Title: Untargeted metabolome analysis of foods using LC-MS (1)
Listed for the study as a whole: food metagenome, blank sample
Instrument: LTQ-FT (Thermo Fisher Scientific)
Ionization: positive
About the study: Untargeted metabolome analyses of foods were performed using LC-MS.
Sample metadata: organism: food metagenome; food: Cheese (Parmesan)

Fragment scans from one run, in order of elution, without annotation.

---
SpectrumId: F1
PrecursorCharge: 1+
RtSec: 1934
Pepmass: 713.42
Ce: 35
productMz: [486.31, 585.30, 566.46, 339.12, 226.11, 469.27, 549.41]
rel: [100, 17, 12, 12, 9, 7, 6]

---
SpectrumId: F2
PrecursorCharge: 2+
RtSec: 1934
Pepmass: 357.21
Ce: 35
productMz: [486.33, 566.42, 228.18, 348.27, 453.35, 148.02, 261.07, 129.06]
rel: [100, 68, 29, 22, 12, 9, 7, 5]

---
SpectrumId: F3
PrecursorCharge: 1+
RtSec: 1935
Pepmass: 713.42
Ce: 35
productMz: [486.31, 487.36, 585.39, 339.25, 566.44, 226.08, 549.39, 469.39, 696.49]
rel: [100, 22, 14, 11, 8, 7, 5, 4, 4]

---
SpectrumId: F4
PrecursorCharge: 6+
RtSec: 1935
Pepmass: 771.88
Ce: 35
productMz: [747.86, 750.98, 754.85, 838.41, 1954.07, 1996.34, 1995.54, 744.66, 761.23, 751.74, 758.20, 1992.06, 755.55, 857.57, 824.21, 741.84, 1979.83, 1961.56, 1963.19, 803.68, 810.26, 740.76, 735.50, 745.47, 725.89, 760.45, 1988.59, 756.43, 743.57, 749.99, 759.11, 739.05, 865.85, 1987.62, 897.31, 763.46]
rel: [100, 44, 43, 39, 32, 25, 25, 23, 22, 22, 19, 19, 18, 17, 16, 12, 10, 10, 9, 9, 9, 8, 8, 8, 8, 7, 7, 7, 7, 6, 6, 6, 6, 6, 6, 6]

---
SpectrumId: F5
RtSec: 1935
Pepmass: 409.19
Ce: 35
productMz: [205.01, 188.08, 391.16, 400.12, 293.28, 392.07]
rel: [100, 24, 19, 11, 7, 6]

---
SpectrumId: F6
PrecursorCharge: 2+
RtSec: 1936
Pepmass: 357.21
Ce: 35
productMz: [486.32, 566.38, 228.14, 348.22, 453.33, 148.07, 261.24, 129.05, 283.67]
rel: [100, 53, 30, 18, 16, 9, 7, 6, 5]

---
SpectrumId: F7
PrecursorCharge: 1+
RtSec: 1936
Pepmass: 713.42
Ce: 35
productMz: [486.31, 487.33, 585.37, 339.20, 566.45, 226.12, 469.34, 549.48]
rel: [100, 18, 17, 12, 10, 7, 6, 4]

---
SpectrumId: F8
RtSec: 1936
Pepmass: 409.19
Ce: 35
productMz: [205.03, 188.01]
rel: [100, 27]

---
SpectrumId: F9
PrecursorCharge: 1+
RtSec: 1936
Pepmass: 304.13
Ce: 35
productMz: [258.12, 286.08, 155.99, 110.01]
rel: [100, 71, 47, 8]

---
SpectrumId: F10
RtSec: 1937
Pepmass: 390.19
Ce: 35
productMz: [372.23, 131.98, 354.07, 371.63, 259.06, 276.29]
rel: [100, 12, 11, 9, 8, 4]

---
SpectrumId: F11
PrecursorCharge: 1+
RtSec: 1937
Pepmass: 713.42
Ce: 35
productMz: [486.27, 487.31, 585.28, 339.23, 226.12, 566.41, 549.40, 586.44]
rel: [100, 20, 18, 9, 9, 8, 6, 5]

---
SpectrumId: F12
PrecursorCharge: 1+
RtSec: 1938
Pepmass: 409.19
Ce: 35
productMz: [205.05, 188.10, 391.27]
rel: [100, 29, 8]

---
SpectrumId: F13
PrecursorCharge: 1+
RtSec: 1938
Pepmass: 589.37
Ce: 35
productMz: [476.37, 458.38, 572.52, 571.43, 372.31, 554.45]
rel: [100, 16, 10, 8, 6, 5]

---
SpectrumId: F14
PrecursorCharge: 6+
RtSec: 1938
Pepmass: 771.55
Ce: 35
productMz: [747.76, 1981.12, 1995.34, 750.75, 751.71, 1984.18, 1964.06, 838.37, 755.62, 1899.91, 758.44, 754.84, 761.06, 1985.94, 744.60, 741.84, 857.61, 757.75, 824.11, 1996.99, 748.51, 1979.81, 734.21, 738.32, 740.55, 754.20, 1013.20, 810.48, 803.82, 1989.77, 729.55, 1988.69, 1959.75, 858.50, 737.61, 739.19]
rel: [100, 47, 45, 44, 38, 34, 33, 32, 28, 23, 23, 23, 22, 19, 18, 15, 14, 13, 13, 13, 13, 12, 12, 11, 10, 10, 10, 10, 9, 9, 9, 8, 8, 8, 8, 7]

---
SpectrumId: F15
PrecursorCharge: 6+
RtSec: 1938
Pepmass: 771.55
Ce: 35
productMz: [747.90, 754.92, 750.76, 751.64, 745.27, 755.85, 760.97, 1944.96, 857.55, 803.91, 741.29, 734.28, 838.84, 758.00, 1989.08, 747.21, 742.37, 740.41, 838.19, 824.04, 810.55, 858.59, 729.81, 761.87, 744.48, 1919.04, 748.83, 739.35, 1994.14, 727.37, 737.42, 831.62, 797.87, 736.77, 1966.33, 725.77]
rel: [100, 40, 38, 37, 31, 23, 23, 21, 20, 19, 19, 19, 16, 16, 14, 13, 11, 11, 10, 10, 10, 9, 9, 8, 8, 8, 8, 7, 7, 7, 7, 7, 6, 6, 6, 5]

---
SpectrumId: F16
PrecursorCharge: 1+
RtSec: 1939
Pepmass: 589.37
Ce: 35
productMz: [476.37, 458.39, 572.46, 571.43, 372.21, 477.46, 554.39]
rel: [100, 15, 9, 8, 7, 5, 4]

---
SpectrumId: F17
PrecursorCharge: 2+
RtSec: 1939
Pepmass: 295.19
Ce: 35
productMz: [389.34, 200.97, 286.24, 277.19, 173.10, 182.12]
rel: [100, 37, 33, 19, 18, 8]

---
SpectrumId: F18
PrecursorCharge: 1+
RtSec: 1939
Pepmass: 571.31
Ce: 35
productMz: [230.11, 553.18, 329.26, 213.05, 561.68]
rel: [100, 16, 8, 5, 4]

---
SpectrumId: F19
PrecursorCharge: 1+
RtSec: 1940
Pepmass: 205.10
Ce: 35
productMz: [189.09]
rel: [100]

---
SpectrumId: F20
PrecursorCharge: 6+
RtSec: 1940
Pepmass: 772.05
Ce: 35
productMz: [1974.83, 1997.04, 747.75, 1971.56, 761.18, 1989.38, 754.77, 1904.31, 751.95, 751.11, 1999.59, 1837.11, 824.76, 810.41, 1977.47, 755.41, 758.91, 1900.92, 1978.76, 734.91, 741.30, 1964.80, 1895.32, 742.24, 857.59, 1952.91, 1966.04, 756.09, 1996.02, 804.47, 890.51, 1928.27]
rel: [100, 31, 27, 18, 17, 14, 14, 12, 11, 11, 9, 9, 8, 8, 8, 7, 7, 7, 7, 7, 7, 7, 6, 6, 6, 6, 5, 5, 5, 4, 4, 4]

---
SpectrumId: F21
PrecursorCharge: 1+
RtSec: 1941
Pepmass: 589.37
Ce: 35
productMz: [476.35, 458.33, 572.45, 372.31, 571.42, 554.37, 559.56]
rel: [100, 15, 10, 8, 6, 5, 5]

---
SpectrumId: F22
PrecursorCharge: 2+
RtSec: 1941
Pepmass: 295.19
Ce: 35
productMz: [389.29, 200.98, 286.24, 173.08, 277.10, 182.01]
rel: [100, 38, 32, 16, 13, 5]

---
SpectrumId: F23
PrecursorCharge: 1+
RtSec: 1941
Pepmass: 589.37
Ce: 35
productMz: [476.36, 477.40, 458.31, 572.48, 372.22, 571.52, 459.36]
rel: [100, 22, 17, 10, 6, 5, 5]

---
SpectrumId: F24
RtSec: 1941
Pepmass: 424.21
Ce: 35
productMz: [277.04, 249.12]
rel: [100, 20]

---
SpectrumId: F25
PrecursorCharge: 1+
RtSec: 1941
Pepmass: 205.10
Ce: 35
productMz: [188.95]
rel: [100]

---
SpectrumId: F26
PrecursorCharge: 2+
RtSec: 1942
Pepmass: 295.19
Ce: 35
productMz: [389.33, 200.99, 286.21, 173.12, 277.09, 181.99]
rel: [100, 37, 32, 17, 11, 4]

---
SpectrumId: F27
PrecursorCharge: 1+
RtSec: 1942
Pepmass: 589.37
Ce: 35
productMz: [476.36, 477.46, 458.33, 572.45, 372.28, 571.55, 241.02]
rel: [100, 23, 15, 10, 7, 7, 4]

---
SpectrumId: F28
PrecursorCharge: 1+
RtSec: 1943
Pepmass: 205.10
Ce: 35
productMz: [189.01, 188.38]
rel: [100, 8]

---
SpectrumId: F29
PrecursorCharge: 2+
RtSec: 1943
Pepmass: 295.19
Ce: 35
productMz: [389.32, 286.33, 201.01, 390.28, 173.07, 277.17]
rel: [100, 43, 40, 19, 18, 9]

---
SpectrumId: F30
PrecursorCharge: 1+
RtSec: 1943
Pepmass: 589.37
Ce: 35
productMz: [476.38, 477.41, 458.33, 572.44, 571.53, 372.31, 545.51]
rel: [100, 26, 17, 11, 7, 6, 5]

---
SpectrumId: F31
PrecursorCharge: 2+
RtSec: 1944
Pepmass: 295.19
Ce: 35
productMz: [389.35, 201.03, 286.35, 173.12, 390.31, 277.20]
rel: [100, 43, 40, 19, 16, 7]

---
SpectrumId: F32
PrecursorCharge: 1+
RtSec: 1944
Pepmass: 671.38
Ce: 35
productMz: [428.33, 300.06, 272.14, 355.33, 354.26, 372.28, 654.39, 255.25, 411.37, 244.22, 636.36, 226.20, 410.69, 485.40, 208.21]
rel: [100, 49, 41, 41, 30, 22, 20, 19, 16, 15, 8, 6, 5, 5, 4]

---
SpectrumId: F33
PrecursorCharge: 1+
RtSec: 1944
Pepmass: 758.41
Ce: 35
productMz: [741.40, 515.38, 567.24, 498.53, 584.40, 426.24, 471.26, 724.49]
rel: [100, 53, 10, 7, 7, 6, 6, 5]

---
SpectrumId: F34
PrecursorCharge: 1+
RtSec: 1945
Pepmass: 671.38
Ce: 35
productMz: [428.26, 300.10, 354.32, 355.34, 272.14, 654.39, 372.25, 244.24, 411.38, 636.30, 255.15, 208.05, 226.14, 657.61]
rel: [100, 43, 38, 36, 35, 24, 22, 12, 11, 10, 9, 7, 6, 4]

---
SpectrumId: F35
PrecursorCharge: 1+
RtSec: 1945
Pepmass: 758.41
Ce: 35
productMz: [741.50, 515.50, 471.41, 740.43, 498.34, 723.29, 724.55, 644.66, 567.25, 584.40, 742.58, 539.49, 453.90, 358.37, 341.33, 522.27]
rel: [100, 60, 13, 11, 9, 9, 7, 6, 5, 5, 5, 5, 4, 4, 4, 4]

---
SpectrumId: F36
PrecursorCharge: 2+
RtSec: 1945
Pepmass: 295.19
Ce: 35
productMz: [389.33, 200.98, 286.31, 390.30, 173.11, 277.11]
rel: [100, 43, 40, 18, 18, 6]

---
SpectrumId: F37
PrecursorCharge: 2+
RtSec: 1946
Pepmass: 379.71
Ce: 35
productMz: [371.18, 515.40, 654.45, 244.07, 361.91, 362.75, 370.19, 226.11, 494.37, 175.15, 567.27, 371.83, 263.10, 288.26, 516.48, 655.47, 471.21, 401.44, 495.32, 584.26, 644.67, 216.08]
rel: [100, 95, 36, 29, 27, 24, 20, 16, 13, 9, 9, 9, 8, 8, 8, 8, 7, 6, 5, 5, 4, 4]

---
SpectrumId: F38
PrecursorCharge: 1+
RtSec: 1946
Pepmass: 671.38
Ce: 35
productMz: [428.22, 300.10, 355.29, 272.22, 354.34, 429.32, 244.17, 372.22, 654.41, 411.29, 255.19, 301.19, 356.36, 636.41, 273.18, 226.14, 655.46, 412.35, 373.33, 637.49, 317.34, 256.20, 227.12]
rel: [100, 52, 50, 35, 32, 31, 21, 18, 18, 15, 15, 13, 9, 8, 8, 7, 6, 5, 5, 5, 5, 5, 4]

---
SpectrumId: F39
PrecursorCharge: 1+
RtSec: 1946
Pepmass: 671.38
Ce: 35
productMz: [428.22, 300.13, 355.32, 354.29, 272.11, 654.50, 372.30, 411.30, 244.13, 255.12, 636.50, 226.32, 653.51]
rel: [100, 51, 46, 41, 36, 27, 21, 19, 18, 14, 12, 5, 5]

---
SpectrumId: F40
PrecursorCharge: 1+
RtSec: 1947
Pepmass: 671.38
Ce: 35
productMz: [428.22, 355.29, 300.11, 354.30, 272.17, 429.23, 411.12, 372.26, 654.47, 244.16, 255.15, 356.36, 655.51, 636.47, 301.24, 226.16, 208.11, 412.21, 273.21, 485.44]
rel: [100, 52, 40, 35, 35, 25, 22, 21, 19, 19, 14, 9, 8, 8, 8, 8, 7, 6, 5, 4]
